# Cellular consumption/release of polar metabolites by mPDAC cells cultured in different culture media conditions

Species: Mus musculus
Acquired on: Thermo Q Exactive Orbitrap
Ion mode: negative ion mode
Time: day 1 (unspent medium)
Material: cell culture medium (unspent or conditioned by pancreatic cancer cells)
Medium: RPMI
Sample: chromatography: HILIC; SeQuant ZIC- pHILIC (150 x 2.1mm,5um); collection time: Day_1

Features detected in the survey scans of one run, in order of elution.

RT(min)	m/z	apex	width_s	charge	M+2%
12.29	76.971	2.1e5	13	-	-
12.29	307.153	8.1e4	30	-	-
12.29	638.085	2.8e4	7	-	-
12.29	94.972	2.7e4	22	-	-
12.29	275.937	2.1e4	56	-	-
12.29	175.956	1.8e4	24	-	-
12.31	78.960	8.6e4	23	-	-
12.31	489.070	2.8e4	42	-	-
12.31	371.871	2.5e4	36	-	-
12.31	287.914	1.7e4	24	-	-
12.33	212.061	1.6e5	28	-	-
12.33	286.914	9.0e4	30	-	-
12.33	320.898	2.7e4	50	-	-
12.33	865.176	2.2e4	11	-	-
12.33	119.036	2.0e4	54	-	-
12.33	319.030	1.9e4	10	-	-
12.35	147.041	8.9e4	13	-	-
12.35	203.058	3.7e4	30	-	-
12.35	562.862	2.5e4	30	-	-
12.35	335.033	2.2e4	7	-	-
12.35	523.374	1.9e4	18	-	-
12.37	411.093	1.2e5	41	1	-
12.37	169.987	7.6e4	12	-	-
12.37	277.966	3.8e4	63	-	-
12.37	467.145	2.0e4	24	-	-
12.37	211.099	1.8e4	45	-	-
12.37	423.933	1.8e4	17	-	-
12.39	240.075	1.3e5	18	-	-
12.39	638.103	3.3e4	23	-	-
12.39	115.004	3.0e4	6	-	-
12.39	293.893	2.6e4	23	-	-
12.39	630.186	2.5e4	8	-	-
12.39	247.964	2.2e4	13	-	-
12.39	168.983	2.2e4	13	-	-
12.39	86.025	2.0e4	21	-	-
12.41	370.872	9.1e4	28	-	-
12.41	312.902	4.5e4	21	-	-
12.41	492.857	2.4e4	23	-	-
12.41	294.891	1.8e4	22	-	-
12.43	353.152	8.9e4	15	-	-
12.43	255.094	4.3e4	17	-	-
12.43	135.031	2.0e4	22	-	-
12.43	372.869	1.7e4	8	-	-
12.43	123.990	1.7e4	25	-	-
12.45	76.971	2.1e5	10	-	-
12.45	631.219	1.7e5	15	-	-
12.45	243.049	8.7e4	12	-	-
12.45	362.061	3.5e4	25	-	-
12.45	253.886	2.6e4	53	-	-
12.45	288.012	2.5e4	16	-	-
12.45	396.868	2.5e4	30	-	-
12.45	630.214	2.2e4	11	-	-
12.45	297.920	2.1e4	16	-	-
12.45	164.037	2.1e4	30	-	-
12.45	633.215	2.1e4	7	-	-
12.45	448.849	1.9e4	7	-	-
12.45	144.068	1.9e4	13	-	-
12.45	138.021	1.7e4	44	-	-
12.47	235.955	2.3e5	35	-	-
12.47	252.886	1.8e5	58	-	-
12.47	285.124	1.5e5	12	-	-
12.47	315.105	1.1e5	12	-	-
12.47	414.879	6.2e4	34	1	-
12.47	299.112	3.1e4	11	-	-
12.47	653.199	3.0e4	12	-	-
12.47	184.038	2.3e4	22	-	-
12.47	314.603	2.1e4	11	-	-
12.47	338.898	1.9e4	27	-	-
12.47	297.155	1.8e4	59	-	-
12.49	188.941	6.4e4	42	-	-
12.49	366.930	5.3e4	16	-	-
12.49	209.936	4.7e4	33	-	-
12.49	172.951	3.7e4	27	-	-
12.49	302.003	2.7e4	47	-	-
12.49	252.094	2.0e4	12	-	-
12.51	227.080	2.1e5	13	-	-
12.51	210.933	1.9e5	33	-	-
12.51	313.933	6.7e4	29	-	-
12.51	342.940	4.5e4	11	-	-
12.51	288.911	4.1e4	34	-	-
12.51	172.967	2.8e4	22	-	-
12.51	253.078	2.3e4	24	-	-
12.51	328.928	2.0e4	30	-	-
12.51	662.406	1.8e4	10	-	-
12.51	187.063	1.7e4	13	-	-
12.53	292.894	1.1e5	27	-	-
12.53	264.962	8.8e4	15	-	-
12.53	311.904	7.8e4	28	-	-
12.53	234.923	7.1e4	24	-	-
12.53	290.959	3.9e4	13	-	-
12.53	368.937	2.9e4	11	-	-
12.53	211.933	2.7e4	24	-	-
12.53	117.929	2.0e4	32	-	-
12.53	130.958	1.9e4	40	-	-
12.53	237.952	1.9e4	30	-	-
12.53	180.061	1.9e4	13	-	-
12.55	90.995	1.4e5	13	-	-
12.55	94.993	7.5e4	7	-	-
12.55	484.883	5.9e4	30	1	-
12.55	335.905	3.7e4	38	-	-
12.55	212.981	1.9e4	16	-	-
12.55	113.037	1.8e4	12	-	-
12.55	413.882	1.8e4	32	-	-
12.55	335.047	1.7e4	9	-	-
12.57	336.901	1.0e5	51	-	-
12.57	233.926	8.7e4	32	-	-
12.57	162.961	4.3e4	34	-	-
12.57	274.882	3.0e4	26	-	-
12.57	206.952	2.6e4	7	-	-
12.57	140.073	2.5e4	68	-	-
12.57	144.031	1.9e4	27	-	-
12.59	76.971	2.2e5	9	-	-
12.59	270.105	1.9e5	13	-	-
12.59	255.086	1.1e5	10	-	-
12.59	340.934	8.6e4	18	-	-
12.59	78.919	4.7e4	64	-	-
12.59	115.004	4.4e4	13	-	-
12.59	474.846	3.9e4	41	1	-
12.59	534.064	3.4e4	15	-	-
12.59	172.953	2.7e4	28	-	-
12.59	159.468	1.8e4	19	-	-
12.61	406.906	1.2e5	28	1	-
12.61	247.059	7.0e4	9	-	-
12.61	137.942	6.6e4	30	-	-
12.61	210.974	6.5e4	15	-	-
12.61	350.863	4.3e4	13	-	-
12.61	263.955	2.9e4	21	-	-
12.61	287.956	2.6e4	18	-	-
12.61	553.856	2.2e4	7	-	-
12.61	264.952	2.1e4	15	-	-
12.61	351.109	1.7e4	11	-	-
12.63	94.993	6.0e4	11	-	-
12.63	456.086	5.3e4	12	-	-
12.63	189.042	3.6e4	24	-	-
12.63	142.982	3.2e4	7	-	-
12.63	337.901	2.7e4	59	-	-
12.63	250.950	2.1e4	16	-	-
12.63	74.994	2.1e4	47	-	-
12.65	288.952	1.2e5	18	-	-
12.65	200.988	1.1e5	22	-	-
12.65	158.011	5.9e4	49	-	-
12.65	159.529	3.7e4	21	-	-
12.65	104.004	3.5e4	36	-	-
12.67	216.983	2.2e5	17	-	-
12.67	125.901	2.1e4	58	-	-
12.67	168.983	1.8e4	13	-	-
12.69	426.883	1.5e5	11	1	-
12.69	553.825	2.3e4	9	-	-
12.69	79.958	2.1e4	11	-	-
12.69	96.973	1.8e4	12	-	-
12.69	191.345	1.8e4	5	-	-
12.71	253.916	1.6e5	10	-	-
12.71	98.965	5.7e4	12	-	-
12.71	97.960	5.4e4	10	-	-
12.71	356.891	3.1e4	7	-	-
12.71	156.928	2.4e4	7	-	-
12.71	257.927	2.0e4	29	-	-
12.71	274.928	1.9e4	9	-	-
12.71	667.579	1.7e4	11	-	-
12.73	138.972	2.1e5	13	-	-
12.73	254.913	1.4e5	10	-	-
12.73	175.938	1.2e5	10	-	-
12.73	272.916	1.2e5	9	-	-
12.73	196.933	8.0e4	6	-	-
12.73	374.902	7.6e4	11	-	-
12.73	159.522	3.7e4	13	-	-
12.73	238.893	3.7e4	11	-	-
12.73	176.943	3.4e4	10	-	-
12.73	296.924	3.0e4	10	-	-
12.73	336.861	3.0e4	9	-	-
12.73	335.094	2.7e4	10	-	-
12.73	274.920	2.5e4	9	-	-
12.73	217.950	2.3e4	9	-	-
12.73	523.381	2.3e4	21	-	-
12.73	668.095	2.1e4	9	-	-
12.75	295.009	1.6e5	6	-	-
12.75	176.935	1.3e5	11	-	-
12.75	118.943	1.2e5	12	-	-
12.75	218.946	7.0e4	11	-	-
12.75	195.929	6.9e4	6	-	-
12.75	173.011	5.3e4	12	-	-
12.75	452.879	4.7e4	11	-	-
12.75	254.906	4.3e4	9	-	-
12.75	192.949	3.9e4	13	-	-
12.75	408.873	3.9e4	10	-	-
12.75	260.875	3.7e4	11	-	-
12.75	238.903	3.5e4	12	-	-
12.75	428.880	3.1e4	10	-	-
12.75	662.393	2.2e4	35	-	-
12.75	373.906	2.0e4	9	-	-
12.75	218.907	1.9e4	11	-	-
12.75	217.986	1.9e4	15	-	-
12.75	336.871	1.9e4	13	-	-
12.75	294.399	1.8e4	27	-	-
12.77	76.971	2.0e5	11	-	-
12.77	96.958	6.6e4	12	-	-
12.77	89.043	4.7e4	7	-	-
12.77	294.996	4.6e4	11	-	-
12.77	372.974	3.9e4	10	-	-
12.77	310.029	2.9e4	5	-	-
12.77	303.013	2.8e4	10	-	-
12.77	224.908	2.7e4	13	-	-
12.77	464.196	2.3e4	10	-	-
12.77	250.851	1.9e4	125	-	-
12.77	188.455	1.8e4	9	-	-
12.79	377.998	2.2e5	8	-	-
12.79	197.034	2.1e5	11	-	-
12.79	134.037	1.6e5	11	-	-
12.79	158.936	6.7e4	13	-	-
12.79	302.015	6.0e4	11	-	-
12.79	394.013	4.0e4	10	-	-
12.79	455.975	3.2e4	11	-	-
12.79	303.020	2.5e4	7	-	-
12.79	340.981	2.0e4	8	-	-
12.79	206.136	1.8e4	8	-	-
12.79	384.523	1.7e4	98	-	-
12.81	456.972	1.4e5	8	1	-
12.81	194.050	8.1e4	15	-	-
12.81	135.046	2.4e4	47	-	-
12.81	423.938	2.1e4	32	-	-
12.83	90.019	9.8e4	13	-	-
12.83	195.035	5.8e4	10	-	-
12.83	152.048	3.4e4	13	-	-
12.83	340.992	2.3e4	10	-	-
12.83	662.399	2.1e4	22	-	-
12.85	96.985	7.6e4	47	-	-
12.85	272.073	7.1e4	34	-	-
12.85	316.035	4.1e4	12	-	-
12.85	223.038	2.1e4	7	-	-
12.85	92.471	1.7e4	140	-	-
12.87	252.926	1.4e5	10	-	-
12.87	330.904	6.7e4	10	-	-
12.87	94.993	6.6e4	5	-	-
12.87	214.065	6.0e4	10	-	-
12.87	197.027	4.6e4	16	-	-
12.87	197.062	3.0e4	12	-	-
12.87	312.894	2.5e4	7	-	-
12.87	197.022	2.5e4	11	-	-
12.87	87.046	2.3e4	32	-	-
12.87	141.020	2.1e4	121	-	-
12.87	159.466	2.0e4	40	-	-
12.89	76.971	2.3e5	7	-	-
12.89	211.057	1.9e5	11	-	-
12.89	142.052	2.0e4	63	-	-
12.89	145.015	1.7e4	12	-	-
12.91	175.026	4.5e4	14	-	-
12.91	277.966	3.1e4	39	-	-
12.91	629.057	2.3e4	5	-	-
12.91	292.202	1.9e4	35	-	-
12.91	164.037	1.9e4	42	-	-
12.93	115.005	4.1e4	22	-	-
12.93	237.555	2.5e4	11	-	-
12.93	294.401	1.9e4	98	-	-
12.95	158.945	4.3e4	45	-	-
12.95	104.004	3.0e4	11	-	-
12.95	501.176	2.4e4	12	-	-
12.95	136.937	2.4e4	8	-	-
12.95	111.010	2.4e4	33	-	-
12.95	104.528	2.2e4	8	-	-
12.95	86.685	2.2e4	6	-	-
12.95	227.072	1.8e4	7	-	-
12.97	131.047	3.6e4	56	-	-
12.97	103.005	2.9e4	18	-	-
12.97	159.067	2.2e4	86	-	-
12.97	523.378	2.2e4	39	-	-
12.97	173.047	1.9e4	25	-	-
12.97	189.078	1.8e4	23	-	-
12.99	305.050	2.2e5	17	-	-
12.99	388.045	2.1e4	13	-	-
12.99	215.067	1.9e4	14	-	-
12.99	137.987	1.9e4	8	-	-
13.01	310.067	1.5e5	17	-	-
13.01	383.028	4.2e4	11	-	-
13.01	334.101	2.6e4	62	-	-
13.01	865.181	2.4e4	38	-	-
13.01	86.025	2.0e4	47	-	-
13.01	104.529	1.7e4	19	-	-
13.03	172.951	6.3e4	31	-	-
13.03	172.971	4.6e4	11	-	-
13.03	133.925	2.1e4	21	-	-
13.03	311.066	1.8e4	17	-	-
13.03	149.996	1.7e4	13	-	-
13.05	176.953	1.7e4	24	-	-
13.07	553.828	2.2e4	8	-	-
13.07	211.099	2.0e4	39	-	-
13.07	112.986	1.9e4	24	-	-
13.07	215.965	1.7e4	21	-	-
13.09	154.089	1.9e4	19	-	-
13.09	306.050	1.9e4	19	-	-
13.09	171.077	1.7e4	14	-	-
13.11	330.864	4.3e4	40	-	-
13.11	135.031	2.3e4	42	-	-
13.11	127.012	2.2e4	37	-	-
13.15	138.021	2.3e4	56	-	-
13.15	121.034	1.8e4	6	-	-
13.19	136.045	1.3e5	24	-	-
13.19	147.041	2.6e4	21	-	-
13.19	139.977	2.0e4	42	-	-
13.19	489.070	1.8e4	17	-	-
13.19	302.003	1.8e4	34	-	-
13.21	172.952	6.1e4	34	-	-
13.21	115.004	4.6e4	14	-	-
13.21	140.073	2.3e4	18	-	-
13.23	252.886	1.8e5	74	-	-
13.23	209.936	7.7e4	56	1	-
13.23	424.065	3.1e4	6	-	-
13.23	435.134	2.7e4	10	-	-
13.23	412.095	2.6e4	38	-	-
13.23	163.989	2.3e4	17	-	-
13.23	360.891	1.7e4	6	-	-
13.25	436.138	2.3e5	12	-	-
13.25	298.916	6.6e4	94	-	-
13.25	362.061	2.6e4	49	-	-
13.25	499.152	2.1e4	46	-	-
13.25	116.960	1.9e4	106	-	-
13.25	423.934	1.7e4	23	-	-
13.27	254.884	2.0e5	71	-	-
13.27	94.994	8.5e4	12	-	-
13.27	194.941	3.9e4	87	-	-
13.27	118.042	1.9e4	28	-	-
13.27	159.581	1.7e4	7	-	-
13.27	662.389	1.7e4	19	-	-
13.29	370.872	9.7e4	57	-	-
13.29	154.967	9.0e4	12	-	-
13.29	159.523	3.5e4	6	-	-
13.29	270.937	3.5e4	11	-	-
13.29	204.915	2.6e4	21	-	-
13.29	137.988	2.0e4	61	-	-
13.29	256.881	1.7e4	47	-	-
13.31	480.155	7.2e4	13	-	-
13.31	115.004	4.0e4	7	-	-
13.31	104.004	3.4e4	12	-	-
13.31	287.914	3.1e4	45	-	-
13.31	343.066	2.2e4	28	-	-
13.31	668.109	2.0e4	6	-	-
13.34	252.926	1.1e5	46	-	-
13.34	348.915	4.3e4	47	-	-
13.34	140.967	1.8e4	24	-	-
13.36	553.827	2.1e4	7	-	-
13.38	94.994	8.5e4	8	-	-
13.38	189.078	2.1e4	38	-	-
13.38	339.202	1.8e4	18	-	-
13.40	406.906	1.6e5	49	-	-
13.40	312.901	6.7e4	92	-	-
13.40	140.920	3.9e4	63	-	-
13.40	312.893	2.4e4	34	-	-
13.40	121.030	2.2e4	32	-	-
13.40	865.165	2.1e4	37	-	-
13.40	205.037	1.9e4	9	-	-
13.42	638.102	3.7e4	15	-	-
13.42	275.937	2.9e4	61	-	-
13.42	255.883	2.8e4	65	-	-
13.42	180.959	1.9e4	28	-	-
13.44	135.946	1.2e5	44	-	-
13.44	411.093	1.2e5	56	-	-
13.44	137.941	4.5e4	27	-	-
13.44	211.933	3.2e4	52	-	-
13.44	398.876	2.6e4	21	-	-
13.46	136.045	9.2e4	24	-	-
13.46	358.883	2.9e4	35	-	-
13.46	212.930	2.6e4	27	-	-
13.48	288.911	7.9e4	62	-	-
13.48	330.904	5.6e4	23	-	-
13.48	134.974	3.1e4	63	-	-
13.48	104.004	2.8e4	12	-	-
13.48	82.030	1.8e4	39	-	-
13.48	112.986	1.7e4	26	-	-
13.50	468.110	4.8e4	13	-	-
13.50	424.053	2.9e4	7	-	-
13.50	426.893	2.8e4	35	-	-
13.50	360.891	1.9e4	32	-	-
13.50	187.063	1.7e4	23	-	-
13.52	414.879	4.8e4	40	-	-
13.52	206.952	3.2e4	33	-	-
13.52	115.922	2.7e4	78	-	-
13.54	484.883	8.4e4	45	-	-
13.54	94.972	3.4e4	12	-	-
13.54	242.105	2.2e4	41	-	-
13.54	338.898	2.0e4	11	-	-
13.56	89.044	3.3e4	10	-	-
13.56	354.881	2.3e4	55	-	-
13.56	178.027	2.1e4	13	-	-
13.58	94.994	7.7e4	6	-	-
13.58	332.862	4.5e4	59	-	-
13.58	142.918	4.2e4	91	-	-
13.58	294.906	2.8e4	53	-	-
13.58	335.060	2.2e4	9	-	-
13.58	253.926	1.7e4	11	-	-
13.60	172.966	4.0e4	36	-	-
13.60	371.871	3.1e4	62	-	-
13.62	162.962	6.3e4	85	-	-
13.62	320.898	4.2e4	46	-	-
13.62	562.861	3.3e4	43	-	-
13.62	337.901	2.4e4	59	-	-
13.62	268.903	1.7e4	34	-	-
13.64	172.971	5.6e4	38	-	-
13.64	662.400	2.3e4	40	-	-
13.64	486.880	2.0e4	32	-	-
13.66	292.894	1.3e5	94	-	-
13.66	122.968	6.7e4	97	-	-
